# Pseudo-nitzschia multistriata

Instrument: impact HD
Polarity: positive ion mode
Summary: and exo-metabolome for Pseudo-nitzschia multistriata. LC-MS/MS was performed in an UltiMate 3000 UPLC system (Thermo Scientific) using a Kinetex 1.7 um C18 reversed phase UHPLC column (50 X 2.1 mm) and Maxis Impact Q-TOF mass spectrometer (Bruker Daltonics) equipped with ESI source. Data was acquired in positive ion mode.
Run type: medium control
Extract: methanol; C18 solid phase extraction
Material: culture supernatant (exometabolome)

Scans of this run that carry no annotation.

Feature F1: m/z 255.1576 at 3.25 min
79.0072: 15 / 81.0240: 53 / 91.0107: 17 / 93.0268: 51 / 95.0432: 49 / 105.0278: 25 / 107.0454: 62 / 109.0607: 61 / 119.0470: 13 / 121.0637: 55 / 123.0794: 46 / 133.0663: 11 / 135.0814: 51 / 149.0989: 100 / 163.1186: 15 / 205.1693: 10 / 229.0074: 16 / 255.1577: 73

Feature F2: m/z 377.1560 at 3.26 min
115.0149: 17 / 117.0319: 11 / 133.0293: 21 / 142.0439: 7 / 157.0689: 55 / 158.9889: 9 / 175.0832: 15 / 185.0236: 18 / 193.0743: 36 / 194.0785: 8 / 201.0206: 20 / 203.0365: 28 / 219.0327: 42 / 257.0527: 100 / 258.0566: 14 / 359.1438: 36 / 360.1472: 10 / 377.1563: 8

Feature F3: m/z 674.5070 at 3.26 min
99.0387: 9 / 115.0362: 8 / 117.0525: 100 / 118.0563: 7 / 131.0340: 7 / 135.0444: 6 / 157.0914: 6 / 175.1042: 77 / 176.1081: 7 / 233.1512: 22 / 291.2014: 11 / 335.2011: 6 / 349.1811: 7 / 377.2158: 5 / 399.1365: 5 / 507.2556: 6 / 671.3690: 7 / 674.5027: 8

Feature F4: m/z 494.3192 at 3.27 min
104.0655: 25 / 107.0440: 6 / 109.0243: 6 / 120.0437: 20 / 124.9629: 13 / 135.0451: 7 / 157.0704: 7 / 171.1185: 7 / 184.0452: 100 / 185.0484: 6 / 199.1171: 6 / 210.1626: 9 / 219.1234: 14 / 236.1273: 9 / 267.1269: 9 / 295.1281: 7 / 492.2994: 7 / 494.3202: 11

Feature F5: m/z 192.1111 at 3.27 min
71.9966: 3 / 91.0105: 51 / 92.0143: 5 / 95.0075: 3 / 105.0286: 4 / 106.0320: 3 / 109.0254: 24 / 115.0131: 7 / 118.0265: 4 / 119.0124: 100 / 120.0147: 9 / 129.0355: 4 / 134.0250: 6 / 150.0621: 4 / 165.0419: 4 / 178.0499: 7 / 190.0585: 3 / 192.1085: 4

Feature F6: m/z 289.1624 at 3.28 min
145.0676: 10 / 173.0667: 9 / 185.1049: 8 / 200.1300: 4 / 201.0652: 8 / 213.1030: 15 / 227.1200: 5 / 228.1279: 11 / 241.1005: 3 / 243.1533: 100 / 244.1568: 17 / 271.1508: 18 / 272.1546: 3

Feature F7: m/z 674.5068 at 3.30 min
117.0517: 73 / 123.0442: 37 / 133.0653: 29 / 135.0455: 47 / 144.0130: 32 / 153.0588: 31 / 175.1052: 100 / 225.0665: 29 / 233.1516: 40 / 295.1736: 40 / 315.1810: 31 / 317.1579: 87 / 335.2086: 28 / 361.2238: 29 / 377.2198: 28 / 381.1379: 46 / 507.2503: 77 / 508.2565: 41

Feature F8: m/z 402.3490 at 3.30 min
97.0225: 6 / 104.9918: 10 / 119.0463: 10 / 121.0615: 6 / 123.0424: 9 / 123.0806: 6 / 133.0659: 6 / 145.0680: 11 / 147.0820: 8 / 149.0636: 6 / 151.0790: 7 / 153.0584: 11 / 159.0846: 9 / 171.0836: 7 / 187.1203: 6 / 283.2457: 100 / 284.2495: 27 / 400.2298: 7

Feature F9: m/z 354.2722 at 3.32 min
86.9996: 24 / 89.0158: 8 / 101.0548: 10 / 103.0341: 100 / 104.0384: 4 / 107.0296: 6 / 119.0333: 4 / 163.1021: 13

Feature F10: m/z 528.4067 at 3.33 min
89.0162: 100 / 107.0082: 40 / 109.0605: 52 / 123.0428: 45 / 131.0477: 46 / 133.0496: 99 / 145.0662: 70 / 145.0894: 43 / 157.0712: 38 / 159.0857: 43 / 160.0125: 41 / 163.0806: 44 / 175.0479: 53 / 187.0833: 69 / 195.0951: 42 / 269.1693: 44 / 271.1485: 48 / 525.2542: 48

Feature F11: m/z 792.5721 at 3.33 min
89.0148: 53 / 117.0168: 33 / 123.0428: 18 / 131.0329: 20 / 133.0500: 100 / 134.0526: 18 / 135.0493: 17 / 141.0239: 17 / 151.0697: 16 / 155.0393: 23 / 173.0487: 19 / 175.0687: 20 / 177.0648: 16 / 177.0835: 59 / 317.1984: 18 / 381.1338: 20 / 431.2161: 31 / 789.4362: 16

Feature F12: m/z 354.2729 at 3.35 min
86.9997: 23 / 89.0165: 6 / 91.0104: 6 / 95.0432: 8 / 103.0343: 100 / 104.0381: 6 / 104.9933: 7 / 105.0293: 6 / 109.0605: 9 / 111.0417: 5 / 121.0612: 5 / 135.0441: 5 / 145.0665: 7 / 157.0683: 5 / 159.0852: 8 / 163.1035: 8 / 215.0611: 6 / 324.3124: 13

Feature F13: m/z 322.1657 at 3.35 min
91.0112: 21 / 116.0244: 5 / 129.0335: 11 / 131.0495: 100 / 132.0528: 11 / 145.0312: 8 / 146.0267: 10 / 159.0482: 29 / 173.0549: 6 / 186.0635: 7 / 190.0592: 32 / 190.0957: 5 / 191.0629: 6 / 216.0768: 8 / 231.1032: 15 / 278.1359: 22 / 304.1541: 11 / 322.1654: 60

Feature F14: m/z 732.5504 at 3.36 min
99.0383: 6 / 115.0376: 10 / 117.0526: 100 / 118.0557: 8 / 131.0334: 6 / 157.0908: 8 / 175.1039: 81 / 176.1070: 6 / 184.0438: 5 / 233.1526: 36 / 234.1569: 7 / 291.1998: 8 / 315.1786: 7 / 341.1988: 5 / 377.2196: 23 / 381.1376: 6 / 730.4113: 5 / 732.5464: 12

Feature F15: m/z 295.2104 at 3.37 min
91.0118: 29 / 95.0419: 47 / 105.0283: 40 / 107.0453: 41 / 109.0615: 100 / 119.0471: 58 / 121.0634: 49 / 133.0638: 31 / 135.0795: 29 / 137.0613: 50 / 143.0531: 27 / 145.0677: 27 / 147.0847: 40 / 149.0991: 54 / 161.0664: 39 / 182.0693: 27 / 252.1548: 37 / 293.1780: 36

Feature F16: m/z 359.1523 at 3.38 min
104.9933: 9 / 105.0292: 100 / 191.0585: 14 / 203.0598: 8 / 204.0669: 16 / 217.0772: 31 / 218.0485: 26 / 219.0551: 15 / 219.0929: 13 / 232.0663: 19 / 245.0747: 65 / 246.0780: 14 / 280.1069: 8 / 281.1140: 15 / 295.1315: 10 / 305.1177: 11 / 323.1293: 20 / 357.2504: 23

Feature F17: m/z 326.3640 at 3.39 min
91.0105: 21 / 95.0433: 5 / 98.9426: 10 / 104.9930: 20 / 105.0289: 7 / 109.0609: 6 / 133.0314: 4 / 133.0656: 4 / 174.0612: 8 / 186.1930: 22 / 202.0984: 5 / 209.0934: 16 / 218.0929: 21 / 219.0952: 5 / 233.1194: 13 / 280.1513: 6 / 324.1821: 24 / 326.3644: 100

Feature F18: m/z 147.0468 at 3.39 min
76.9916: 6 / 77.9988: 11 / 79.0075: 10 / 91.0104: 100 / 92.0163: 4 / 95.0065: 15 / 103.0126: 26 / 104.0206: 34 / 105.0050: 18 / 105.0250: 7 / 112.9821: 7 / 113.9941: 9 / 114.9850: 12 / 115.0159: 27 / 117.0306: 23 / 119.0465: 57 / 120.0525: 10 / 145.0163: 7

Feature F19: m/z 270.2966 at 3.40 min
79.0083: 40 / 81.0235: 58 / 91.0098: 41 / 95.0422: 100 / 105.0279: 56 / 107.0446: 51 / 109.0603: 88 / 121.0640: 79 / 123.0785: 69 / 129.0327: 42 / 133.0656: 48 / 135.0811: 46 / 143.0506: 40 / 145.0661: 66 / 147.0839: 40 / 149.0987: 96 / 242.1347: 70 / 270.2978: 39

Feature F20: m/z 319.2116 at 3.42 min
95.0429: 23 / 109.0611: 36 / 119.0472: 23 / 131.0496: 57 / 135.0817: 23 / 145.0677: 28 / 147.0833: 100 / 149.0990: 26 / 159.0857: 31 / 161.1017: 24 / 171.0869: 37 / 173.1035: 26 / 199.1223: 38 / 229.1737: 24 / 231.1883: 23 / 255.1903: 85 / 273.2019: 67 / 319.2112: 58

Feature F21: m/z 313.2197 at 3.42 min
95.0419: 24 / 105.0288: 18 / 107.0451: 25 / 109.0611: 47 / 111.0404: 19 / 121.0640: 29 / 123.0797: 23 / 133.0669: 26 / 135.0818: 29 / 137.0619: 44 / 139.0781: 17 / 147.0840: 18 / 149.1002: 26 / 151.0799: 16 / 161.1003: 16 / 203.1554: 21 / 279.2141: 25 / 313.2204: 100

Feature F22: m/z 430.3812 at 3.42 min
107.0447: 6 / 109.0634: 7 / 119.0462: 6 / 121.0629: 7 / 123.0801: 4 / 125.0601: 5 / 133.0268: 4 / 133.0661: 3 / 147.0835: 4 / 155.0532: 3 / 159.0855: 3 / 161.0994: 4 / 181.0929: 3 / 217.0968: 4 / 311.2792: 100 / 312.2829: 27 / 313.2842: 5 / 430.3811: 8

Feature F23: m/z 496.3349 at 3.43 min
104.0656: 18 / 105.0293: 19 / 107.0452: 22 / 109.0237: 16 / 109.0606: 19 / 111.0400: 24 / 119.0488: 23 / 123.0424: 19 / 133.0525: 20 / 153.0605: 16 / 161.0675: 16 / 165.0588: 21 / 167.0762: 17 / 184.0469: 100 / 201.0997: 17 / 236.1265: 62 / 320.2785: 23 / 493.2775: 19

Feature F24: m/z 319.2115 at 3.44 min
95.0426: 29 / 107.0447: 35 / 109.0615: 43 / 119.0469: 30 / 121.0635: 25 / 135.0815: 34 / 147.0833: 55 / 149.0995: 34 / 159.0846: 31 / 165.0968: 26 / 173.1028: 37 / 199.1219: 30 / 231.1876: 30 / 255.1913: 73 / 272.1834: 36 / 273.2013: 42 / 300.1793: 100 / 319.2102: 54

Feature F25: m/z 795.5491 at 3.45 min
89.0158: 27 / 121.0270: 10 / 131.0339: 11 / 133.0502: 71 / 147.0470: 10 / 165.0600: 16 / 175.0678: 12 / 177.0834: 37 / 221.1151: 9 / 233.1677: 43 / 234.1715: 8 / 259.1867: 8 / 277.1980: 68 / 278.2014: 14 / 321.2286: 14 / 779.5191: 20 / 780.5238: 8 / 795.5490: 100

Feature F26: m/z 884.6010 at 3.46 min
86.9999: 13 / 89.0163: 52 / 121.0283: 18 / 131.0338: 13 / 133.0502: 100 / 165.0604: 16 / 175.0654: 14 / 177.0836: 44 / 191.0786: 13 / 221.1156: 14 / 233.1679: 64 / 259.1866: 15 / 277.1977: 83 / 303.2156: 13 / 867.5782: 15 / 881.3757: 15 / 882.3786: 15 / 884.6013: 60

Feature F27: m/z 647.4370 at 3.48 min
86.9995: 7 / 89.0157: 51 / 121.0272: 33 / 133.0500: 72 / 145.0883: 8 / 147.0476: 27 / 149.0624: 21 / 165.0604: 36 / 177.0831: 28 / 209.0929: 11 / 233.1680: 100 / 234.1715: 17 / 259.1867: 7 / 277.1974: 81 / 278.2021: 15 / 375.2019: 15 / 645.4169: 11 / 647.4384: 8

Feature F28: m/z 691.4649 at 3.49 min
89.0160: 5 / 121.0272: 10 / 133.0502: 8 / 147.0465: 3 / 165.0604: 22 / 227.1047: 100 / 228.1081: 11 / 233.1679: 4 / 339.2407: 4 / 356.2687: 14 / 361.2234: 4

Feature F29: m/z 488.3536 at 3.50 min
89.0156: 42 / 121.0270: 85 / 122.0304: 10 / 133.0504: 63 / 147.0471: 31 / 149.0632: 9 / 165.0607: 62 / 166.0647: 7 / 177.0841: 20 / 209.0924: 22 / 233.1678: 100 / 234.1712: 19 / 277.1984: 77 / 278.2020: 17 / 315.1661: 8 / 359.1952: 45 / 360.1989: 10 / 471.3264: 12

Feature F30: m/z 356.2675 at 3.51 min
89.0156: 11 / 91.0109: 4 / 93.0267: 11 / 95.0062: 5 / 103.0127: 4 / 121.0270: 100 / 122.0304: 9 / 133.0504: 7 / 139.0406: 4 / 147.0469: 6 / 165.0604: 45 / 166.0633: 4 / 227.1048: 23 / 233.1675: 7

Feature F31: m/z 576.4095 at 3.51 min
89.0157: 36 / 121.0271: 37 / 133.0504: 78 / 147.0462: 34 / 165.0605: 43 / 166.0640: 9 / 177.0832: 25 / 191.0786: 9 / 209.0913: 13 / 233.1668: 67 / 234.1704: 10 / 277.1974: 100 / 278.2015: 12 / 321.2290: 10 / 361.2263: 8 / 447.2509: 12 / 559.3844: 17 / 573.3484: 9

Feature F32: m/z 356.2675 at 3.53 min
89.0148: 11 / 91.0123: 6 / 93.0267: 17 / 107.0460: 5 / 121.0268: 100 / 122.0311: 8 / 133.0506: 8 / 139.0397: 6 / 147.0456: 7 / 155.0528: 7 / 159.0871: 6 / 165.0607: 41 / 174.9886: 5 / 211.1223: 7 / 227.1060: 21 / 233.1669: 10 / 277.1955: 5 / 311.2795: 14

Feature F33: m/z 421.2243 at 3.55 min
95.0430: 11 / 109.0599: 9 / 121.0641: 9 / 125.0595: 11 / 128.9816: 28 / 133.0650: 7 / 137.0607: 7 / 148.9898: 9 / 159.0835: 9 / 185.0529: 16 / 187.0860: 7 / 221.0317: 10 / 269.0546: 9 / 321.1270: 7 / 361.2206: 9 / 383.2678: 24 / 419.2317: 100 / 421.2303: 23

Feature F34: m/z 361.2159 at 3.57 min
93.0263: 3 / 109.0603: 3 / 110.9686: 8 / 128.9817: 100 / 129.9841: 5 / 130.1223: 4 / 135.0815: 6 / 136.0839: 3 / 138.9686: 16 / 153.0955: 8 / 156.9818: 10 / 185.0533: 12 / 227.1782: 4

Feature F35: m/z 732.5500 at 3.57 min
89.0154: 59 / 133.0505: 100 / 177.0835: 66 / 221.1143: 22 / 341.2174: 22 / 342.2210: 9 / 361.2228: 69 / 362.2277: 10 / 373.2241: 10 / 375.2029: 20 / 383.1957: 18 / 384.1996: 9 / 547.3323: 38 / 548.3313: 10 / 729.3784: 10 / 729.4236: 14 / 730.4512: 13 / 732.5505: 30

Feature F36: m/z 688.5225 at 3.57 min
89.0156: 50 / 133.0503: 100 / 134.0531: 7 / 177.0835: 41 / 195.1105: 6 / 221.1141: 11 / 327.2349: 18 / 341.2175: 16 / 349.2206: 6 / 361.2230: 31 / 362.2273: 7 / 381.1260: 7 / 383.2001: 6 / 503.3022: 20 / 504.3040: 8 / 685.3925: 7 / 685.4341: 7 / 688.5237: 11

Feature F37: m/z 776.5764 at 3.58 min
89.0153: 25 / 117.0163: 100 / 127.0383: 14 / 133.0506: 36 / 147.0476: 20 / 161.0504: 23 / 177.0849: 27 / 233.1690: 32 / 277.1978: 46 / 319.2107: 18 / 321.2309: 17 / 355.2333: 25 / 361.2234: 48 / 383.1947: 20 / 399.2609: 15 / 419.3119: 13 / 773.4940: 64 / 774.4954: 36

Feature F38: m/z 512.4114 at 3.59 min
85.0566: 6 / 86.9991: 4 / 89.0156: 68 / 90.0186: 3 / 133.0500: 100 / 134.0534: 7 / 177.0829: 41 / 178.0876: 4 / 221.1146: 7 / 239.1274: 6 / 283.1580: 7 / 295.0961: 3 / 327.1873: 53 / 328.1922: 6 / 509.3227: 6 / 510.2880: 3

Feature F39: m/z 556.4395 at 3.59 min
85.0572: 4 / 86.9988: 4 / 89.0156: 53 / 90.0190: 3 / 133.0502: 100 / 134.0536: 5 / 135.0468: 3 / 149.1004: 3 / 177.0831: 38 / 178.0857: 3 / 195.0959: 3 / 221.1149: 5 / 283.1556: 6 / 327.1866: 8 / 371.2184: 32 / 372.2202: 7 / 553.3173: 4 / 553.3604: 7

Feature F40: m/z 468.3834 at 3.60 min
85.0558: 8 / 86.9999: 5 / 89.0157: 64 / 93.0269: 8 / 109.0618: 5 / 111.0760: 6 / 123.0434: 7 / 123.0784: 5 / 133.0502: 100 / 134.0529: 5 / 144.0132: 5 / 151.0627: 6 / 159.0835: 5 / 177.0837: 37 / 195.0932: 7 / 239.1259: 9 / 283.1575: 55 / 465.3014: 6

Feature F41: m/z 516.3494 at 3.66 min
89.0151: 9 / 117.0161: 100 / 118.0197: 6 / 119.0471: 7 / 121.0268: 14 / 133.0508: 15 / 134.0537: 8 / 135.0450: 10 / 147.0463: 14 / 161.0499: 11 / 165.0597: 14 / 177.0859: 6 / 209.0888: 5 / 233.1683: 37 / 234.1700: 9 / 277.1986: 24 / 278.2016: 7 / 516.3535: 10

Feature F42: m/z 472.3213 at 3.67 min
89.0152: 6 / 117.0158: 100 / 118.0201: 7 / 121.0266: 30 / 133.0498: 7 / 135.0452: 8 / 147.0471: 12 / 149.0631: 4 / 161.0506: 6 / 165.0606: 17 / 166.0643: 3 / 177.0962: 4 / 197.0903: 4 / 233.1678: 35 / 234.1712: 7 / 277.1986: 18 / 278.2013: 5 / 305.1413: 4

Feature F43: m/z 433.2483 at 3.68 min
110.9655: 2 / 125.9920: 1 / 140.0099: 2 / 154.9994: 1 / 170.0247: 2 / 183.0354: 1 / 199.0312: 1 / 321.1165: 5 / 322.1209: 1 / 361.1505: 1 / 430.3149: 13 / 431.3180: 4 / 433.2486: 100

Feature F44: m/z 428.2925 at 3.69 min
117.0160: 100 / 118.0200: 8 / 121.0265: 18 / 121.0629: 4 / 133.0297: 11 / 135.0455: 13 / 149.0624: 14 / 165.0599: 8 / 177.0623: 9 / 233.1683: 11 / 255.1014: 9 / 261.1105: 9 / 299.1329: 3 / 426.2091: 3

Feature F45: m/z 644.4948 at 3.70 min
89.0147: 8 / 113.0201: 25 / 117.0523: 12 / 133.0495: 27 / 145.0891: 18 / 149.0659: 10 / 151.0646: 9 / 177.0844: 25 / 257.2272: 10 / 341.2483: 26 / 345.1907: 100 / 346.1932: 31 / 389.2265: 8 / 459.2747: 8 / 573.3961: 54 / 574.3971: 14 / 641.3758: 14 / 642.3816: 11

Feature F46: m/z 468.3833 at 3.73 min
89.0158: 71 / 93.0259: 18 / 107.0462: 12 / 109.0579: 14 / 121.0629: 20 / 129.0352: 14 / 133.0503: 56 / 144.0130: 11 / 145.0660: 18 / 147.0824: 13 / 159.0835: 14 / 165.0608: 21 / 177.0818: 25 / 203.1168: 12 / 227.1781: 100 / 228.1810: 15 / 239.1214: 11 / 325.1877: 14

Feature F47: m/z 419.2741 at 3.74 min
81.0241: 20 / 85.0198: 31 / 109.0249: 61 / 110.0321: 25 / 113.0028: 7 / 113.0565: 14 / 131.0169: 8 / 141.0568: 100 / 142.0593: 9 / 159.0158: 31 / 187.0150: 36 / 187.0690: 8 / 201.1416: 16 / 227.1772: 7 / 327.2209: 10 / 359.2496: 11 / 387.2466: 64 / 388.2491: 14

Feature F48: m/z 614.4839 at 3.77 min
89.0156: 59 / 131.0332: 3 / 133.0503: 100 / 134.0539: 8 / 177.0834: 44 / 178.0870: 4 / 221.1152: 8 / 283.1573: 3 / 327.1871: 4 / 371.2180: 6 / 415.2453: 40 / 416.2490: 8 / 614.4814: 5

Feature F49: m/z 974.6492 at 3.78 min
86.9993: 42 / 89.0151: 51 / 91.0107: 18 / 113.0200: 23 / 117.0531: 13 / 131.0342: 20 / 133.0503: 73 / 175.0665: 14 / 177.0832: 38 / 219.1546: 21 / 233.1700: 18 / 237.1071: 17 / 277.2003: 15 / 323.2286: 13 / 367.2489: 22 / 541.3101: 21 / 971.6660: 13 / 974.6495: 100

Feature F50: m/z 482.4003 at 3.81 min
85.0562: 3 / 89.0157: 76 / 90.0196: 4 / 107.0289: 3 / 111.0417: 4 / 133.0503: 100 / 134.0536: 9 / 151.0646: 5 / 177.0830: 25 / 195.0952: 8 / 239.1280: 12 / 283.1577: 42 / 284.1607: 8

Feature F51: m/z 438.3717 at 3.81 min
85.0559: 3 / 89.0157: 82 / 90.0191: 4 / 133.0502: 100 / 134.0541: 6 / 151.0636: 12 / 177.0826: 22 / 195.0967: 24 / 239.1268: 49 / 240.1324: 5

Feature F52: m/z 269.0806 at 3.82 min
184.0056: 5 / 197.0156: 5 / 212.0047: 7 / 213.0117: 50 / 214.0160: 5 / 225.0134: 16 / 226.0219: 9 / 239.0308: 6 / 240.0385: 16 / 241.0466: 100 / 242.0498: 15 / 253.0506: 7 / 254.0540: 7 / 269.0807: 70

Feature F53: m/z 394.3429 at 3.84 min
81.0253: 4 / 85.0563: 30 / 89.0156: 100 / 90.0191: 7 / 107.0320: 7 / 109.0615: 7 / 119.0458: 7 / 123.0788: 4 / 133.0504: 79 / 134.0537: 6 / 149.0987: 4 / 151.0640: 38 / 152.0659: 5 / 177.0844: 19 / 195.0962: 74 / 203.1545: 4 / 253.0863: 4 / 392.2469: 4

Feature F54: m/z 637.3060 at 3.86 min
147.0835: 8 / 239.0249: 5 / 337.0102: 36 / 338.0137: 4 / 393.0764: 41 / 394.0794: 6 / 469.1112: 9 / 525.1770: 41 / 526.1799: 12 / 581.2415: 100 / 582.2448: 32 / 583.2487: 6 / 637.3065: 25

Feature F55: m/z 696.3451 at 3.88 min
307.2475: 18 / 337.0110: 9 / 393.0773: 20 / 394.0796: 3 / 438.3280: 3 / 469.1052: 5 / 525.1769: 25 / 526.1791: 8 / 581.2410: 100 / 582.2465: 33 / 583.2466: 5 / 637.3072: 56 / 638.3094: 18 / 639.3109: 4 / 659.2884: 75 / 660.2917: 13 / 693.4598: 11 / 694.4552: 5

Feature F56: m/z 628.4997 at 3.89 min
86.9992: 3 / 89.0157: 52 / 133.0502: 100 / 134.0532: 5 / 177.0833: 38 / 178.0856: 3 / 221.1144: 9 / 265.2334: 3 / 297.2639: 4 / 327.1879: 5 / 371.2169: 6 / 415.2456: 35 / 416.2499: 8 / 495.2159: 4 / 628.4987: 4

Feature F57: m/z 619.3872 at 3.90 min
113.0206: 29 / 189.0993: 15 / 217.0983: 18 / 249.1278: 13 / 277.1243: 13 / 309.1541: 9 / 393.9610: 17 / 413.9695: 12 / 415.9623: 15 / 433.1436: 10 / 455.9781: 17 / 475.9884: 23 / 477.9823: 40 / 540.0035: 100 / 541.0033: 9 / 558.0131: 29 / 565.2436: 14 / 617.4172: 12

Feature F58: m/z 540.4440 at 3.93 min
71.0370: 5 / 85.0564: 11 / 89.0155: 62 / 90.0193: 4 / 107.0300: 4 / 133.0500: 100 / 134.0536: 8 / 177.0831: 33 / 178.0872: 7 / 221.1134: 6 / 239.1277: 10 / 283.1564: 12 / 285.2638: 7 / 327.1863: 28 / 328.1891: 4 / 523.4191: 7 / 524.4201: 4 / 538.5894: 5

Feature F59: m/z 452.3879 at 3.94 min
85.0560: 3 / 89.0155: 89 / 90.0189: 6 / 107.0300: 4 / 133.0503: 100 / 134.0542: 6 / 151.0639: 11 / 177.0836: 23 / 195.0957: 20 / 239.1270: 55 / 240.1307: 7

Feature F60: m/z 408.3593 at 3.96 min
71.0377: 9 / 85.0558: 11 / 89.0156: 100 / 90.0189: 7 / 99.0739: 5 / 107.0302: 14 / 133.0502: 73 / 134.0554: 6 / 151.0634: 49 / 152.0685: 4 / 177.0826: 14 / 195.0963: 62 / 196.0984: 6 / 197.2000: 4 / 227.1079: 3 / 391.3297: 7
